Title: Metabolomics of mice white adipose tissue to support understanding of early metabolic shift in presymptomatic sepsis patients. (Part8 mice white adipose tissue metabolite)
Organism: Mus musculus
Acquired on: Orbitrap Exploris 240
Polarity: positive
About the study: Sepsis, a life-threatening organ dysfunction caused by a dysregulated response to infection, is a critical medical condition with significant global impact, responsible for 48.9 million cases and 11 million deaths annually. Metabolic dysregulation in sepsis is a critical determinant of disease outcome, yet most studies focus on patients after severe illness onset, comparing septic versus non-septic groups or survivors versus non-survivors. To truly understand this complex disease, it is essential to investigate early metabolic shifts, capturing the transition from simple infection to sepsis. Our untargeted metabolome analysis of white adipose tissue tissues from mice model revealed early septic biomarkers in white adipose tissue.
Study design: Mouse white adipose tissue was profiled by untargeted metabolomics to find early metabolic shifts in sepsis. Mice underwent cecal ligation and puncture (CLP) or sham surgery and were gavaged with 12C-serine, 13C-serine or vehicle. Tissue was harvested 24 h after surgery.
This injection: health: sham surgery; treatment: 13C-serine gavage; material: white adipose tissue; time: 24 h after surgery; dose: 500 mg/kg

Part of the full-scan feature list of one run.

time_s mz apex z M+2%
751 207.174 6.3e4 - -
751 141.001 6.2e4 - -
751 355.287 5.4e4 - -
752 760.463 5.9e4 - -
753 760.580 8.6e4 - -
753 158.962 7.8e4 - -
753 297.082 6.8e4 - -
753 336.311 5.7e4 - -
753 330.008 5.7e4 - -
753 130.123 5.1e4 - -
754 684.202 7.7e4 - -
754 543.842 7.2e4 - -
754 469.296 6.9e4 - -
754 336.326 5.6e4 - -
754 157.084 5.3e4 - -
754 270.279 5.1e4 - -
754 200.165 8.7e4 - -
754 268.227 6.9e4 - -
754 187.096 6.9e4 - -
754 150.112 6.7e4 - -
755 466.374 1.3e5 - -
755 565.855 7.4e4 - -
755 175.036 7.4e4 - -
755 267.268 7.3e4 - -
755 369.384 6.1e4 - -
756 549.507 6.0e4 - -
756 143.107 5.4e4 - -
756 546.488 8.0e4 - -
756 127.112 7.1e4 - -
756 304.905 7.1e4 - -
756 551.345 6.4e4 - -
756 135.102 6.2e4 - -
756 287.269 6.2e4 - -
756 653.407 5.8e4 - -
757 471.796 5.9e4 - -
758 716.552 1.3e5 - -
758 323.916 8.2e4 - -
758 579.362 7.3e4 - -
758 315.253 6.4e4 - -
758 196.126 6.4e4 - -
758 181.987 5.6e4 - -
758 352.160 6.0e4 - -
759 183.138 9.7e4 - -
759 631.392 7.1e4 - -
759 160.982 6.6e4 - -
760 672.525 2.6e5 1 -
760 521.773 7.6e4 - -
760 103.050 6.5e4 - -
760 154.123 6.5e4 - -
760 197.117 6.2e4 - -
760 297.242 7.4e4 - -
760 624.236 6.6e4 - -
760 237.221 6.0e4 - -
760 129.048 5.8e4 - -
760 148.977 5.7e4 - -
761 158.118 6.6e4 - -
761 469.329 6.5e4 - -
761 609.881 6.1e4 - -
761 440.268 5.8e4 - -
761 328.012 5.7e4 - -
761 155.047 5.7e4 - -
761 355.286 5.7e4 - -
761 513.824 5.6e4 - -
761 744.453 5.4e4 - -
762 136.990 8.5e4 - -
762 246.178 7.7e4 - -
762 489.314 6.9e4 - -
762 422.348 6.2e4 - -
762 499.765 5.3e4 - -
763 628.499 3.0e5 1 -
763 804.489 7.5e4 - -
763 448.350 5.6e4 - -
764 313.310 7.5e4 - -
764 230.183 6.9e4 - -
764 467.301 6.9e4 - -
764 177.112 6.4e4 - -
764 278.246 6.2e4 - -
764 209.117 5.0e4 - -
765 587.868 7.7e4 - -
765 595.371 6.4e4 - -
765 369.384 6.3e4 - -
766 584.473 3.5e5 1 -
766 326.147 7.6e4 - -
766 632.277 7.2e4 - -
766 89.964 7.2e4 - -
766 481.890 7.2e4 - -
766 184.133 7.0e4 - -
766 103.075 7.0e4 - -
766 207.159 7.0e4 - -
766 503.799 6.4e4 - -
766 716.437 6.2e4 - -
766 454.767 5.9e4 - -
767 199.133 8.4e4 - -
767 233.175 6.6e4 - -
767 343.296 6.6e4 - -
767 337.932 6.2e4 - -
767 241.143 5.8e4 - -
767 104.071 5.4e4 - -
767 237.221 5.0e4 - -
768 177.956 7.2e4 - -
768 244.227 7.1e4 - -
768 150.113 5.8e4 - -
768 287.269 5.6e4 - -
768 183.174 7.2e4 - -
768 380.301 7.1e4 - -
768 148.977 5.7e4 - -
768 129.048 5.3e4 - -
769 285.221 1.1e5 - -
769 131.070 7.6e4 - -
769 532.710 7.2e4 - -
769 272.258 7.1e4 - -
769 347.125 6.9e4 - -
769 148.097 6.6e4 - -
769 637.468 5.9e4 - -
769 184.144 5.7e4 - -
769 540.447 4.2e5 1 -
769 125.032 7.2e4 - -
769 469.296 6.3e4 - -
769 614.484 6.1e4 - -
769 196.126 5.7e4 - -
769 335.279 4.9e4 - -
770 760.580 7.5e4 - -
770 365.303 6.8e4 - -
770 230.890 6.3e4 - -
771 206.988 7.4e4 - -
771 806.571 6.6e4 - -
771 423.275 6.4e4 - -
771 631.894 6.1e4 - -
771 700.261 5.8e4 - -
771 445.120 1.0e5 - -
772 625.588 7.5e4 - -
772 93.070 5.6e4 - -
773 716.552 7.6e4 - -
773 522.597 7.5e4 - -
773 543.842 6.6e4 - -
773 579.361 6.5e4 - -
773 313.178 6.4e4 - -
773 102.055 4.9e4 - -
773 496.421 3.9e5 1 -
773 518.812 7.6e4 - -
773 447.283 6.9e4 - -
774 631.392 8.1e4 - -
774 253.946 6.8e4 - -
774 469.329 5.5e4 - -
774 350.327 5.2e4 - -
775 701.409 9.7e4 - -
775 608.386 7.1e4 - -
775 135.080 6.8e4 - -
775 287.269 6.8e4 - -
775 135.969 6.4e4 - -
775 229.143 6.2e4 - -
775 514.789 5.8e4 - -
775 196.126 4.9e4 - -
776 452.394 3.1e5 1 -
776 304.261 2.5e5 - -
776 193.159 7.4e4 - -
776 391.342 6.7e4 - -
776 491.309 6.0e4 - -
777 672.525 1.3e5 - -
777 199.126 9.1e4 - -
777 168.102 6.8e4 - -
777 148.973 6.4e4 - -
777 197.117 6.2e4 - -
777 684.203 6.1e4 - -
777 513.416 5.8e4 - -
777 481.891 5.4e4 - -
777 408.368 1.4e5 - -
777 253.143 7.7e4 - -
777 213.185 7.7e4 - -
777 380.337 6.2e4 - -
777 269.174 5.8e4 - -
778 532.710 8.3e4 - -
778 434.852 7.9e4 - -
778 359.243 7.6e4 - -
778 141.001 7.4e4 - -
778 225.185 6.2e4 - -
778 216.085 5.8e4 - -
778 148.977 5.6e4 - -
779 361.222 9.4e4 - -
779 601.375 8.1e4 - -
779 415.211 7.7e4 - -
779 448.350 6.9e4 - -
779 431.777 6.5e4 - -
779 158.118 5.9e4 - -
779 628.500 1.6e5 - -
779 573.359 7.9e4 - -
779 187.096 6.9e4 - -
779 142.123 6.4e4 - -
780 70.073 9.1e4 - -
780 158.962 8.2e4 - -
780 719.703 7.2e4 - -
780 512.416 5.9e4 - -
781 362.326 5.4e5 1 -
781 388.323 1.8e5 - -
781 393.278 1.4e5 - -
781 373.310 1.0e5 - -
781 279.232 8.6e4 - -
781 579.361 7.6e4 - -
781 454.767 6.5e4 - -
781 181.987 5.9e4 - -
